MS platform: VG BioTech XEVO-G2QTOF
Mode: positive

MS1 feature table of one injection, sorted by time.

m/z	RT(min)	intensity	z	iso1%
513.204	5.29	6.0e2	-	-
319.230	5.29	4.7e2	-	-
175.147	5.29	4.2e2	-	-
147.117	5.32	2.7e2	-	-
265.178	5.32	1.4e2	-	-
181.085	5.32	1.4e2	-	-
209.154	5.36	4.2e2	-	-
158.003	5.36	3.0e2	-	-
485.245	5.36	2.8e2	-	-
449.294	5.36	2.1e2	-	-
158.962	5.36	2.0e2	-	-
139.115	5.36	1.4e2	-	-
165.092	5.36	1.2e2	-	-
169.085	5.38	3.9e2	-	-
423.290	5.38	2.9e2	-	-
203.180	5.38	2.4e2	-	-
247.175	5.38	1.9e2	-	-
145.050	5.38	1.7e2	-	-
305.252	5.40	3.0e2	-	-
621.191	5.40	2.5e2	-	-
173.133	5.40	2.2e2	-	-
149.133	5.40	1.6e2	-	-
535.311	5.40	1.5e2	-	-
219.175	5.42	5.1e2	-	-
583.222	5.42	4.6e2	-	-
567.224	5.42	2.4e2	-	-
159.118	5.42	2.2e2	-	-
690.236	5.45	4.7e2	-	-
1133.317	5.45	3.1e2	-	-
1154.376	5.45	2.5e2	-	-
315.136	5.45	2.2e2	-	-
155.107	5.45	2.2e2	-	-
545.153	5.45	1.8e2	-	-
764.138	5.45	1.5e2	-	-
233.155	5.45	1.4e2	-	-
235.171	5.45	1.2e2	-	-
499.236	5.50	4.6e2	-	-
215.180	5.50	2.2e2	-	-
209.150	5.50	1.9e2	-	-
291.271	5.50	1.3e2	-	-
121.100	5.52	3.0e2	-	-
481.181	5.52	2.7e2	-	-
500.198	5.52	2.0e2	-	-
119.087	5.52	1.4e2	-	-
247.167	5.54	4.0e2	-	-
586.234	5.54	3.8e2	-	-
314.145	5.54	2.9e2	-	-
293.214	5.54	2.0e2	-	-
674.235	5.54	2.0e2	-	-
151.110	5.54	1.7e2	-	-
165.088	5.54	1.5e2	-	-
233.189	5.56	3.9e2	-	-
233.193	5.58	2.5e2	-	-
628.273	5.58	2.1e2	-	-
869.342	5.61	4.8e2	-	-
583.221	5.61	4.6e2	-	-
1295.180	5.61	3.2e2	-	-
644.245	5.61	3.1e2	-	-
677.265	5.61	1.6e2	-	-
319.224	5.61	1.2e2	-	-
475.174	5.61	1.1e2	-	-
633.288	5.61	1.1e2	-	-
169.085	5.63	4.7e2	-	-
466.185	5.63	2.4e2	-	-
277.213	5.63	2.4e2	-	-
110.019	5.63	2.2e2	-	-
164.036	5.63	1.7e2	-	-
163.043	5.63	1.3e2	-	-
706.223	5.63	1.2e2	-	-
181.122	5.64	4.8e2	-	-
712.181	5.64	4.1e2	-	-
130.007	5.64	2.2e2	-	-
568.210	5.64	1.2e2	-	-
111.019	5.65	5.0e2	-	-
579.182	5.65	2.1e2	-	-
678.237	5.65	1.5e2	-	-
207.136	5.66	3.5e2	-	-
579.199	5.66	2.7e2	-	-
207.059	5.66	2.7e2	-	-
645.265	5.66	2.3e2	-	-
125.095	5.66	2.1e2	-	-
307.262	5.67	4.9e2	-	-
462.189	5.67	2.6e2	-	-
656.268	5.67	2.2e2	-	-
153.127	5.67	2.2e2	-	-
1290.485	5.67	1.8e2	-	-
158.961	5.69	3.9e2	-	-
158.001	5.69	3.6e2	-	-
466.192	5.69	2.0e2	-	-
130.967	5.69	1.7e2	-	-
135.114	5.69	1.2e2	-	-
492.174	5.71	6.0e2	-	-
207.139	5.71	1.2e2	-	-
169.086	5.74	4.2e2	-	-
523.206	5.74	3.1e2	-	-
619.322	5.74	3.0e2	-	-
466.182	5.74	2.8e2	-	-
661.394	5.74	2.3e2	-	-
449.232	5.76	5.8e2	-	-
639.198	5.76	4.8e2	-	-
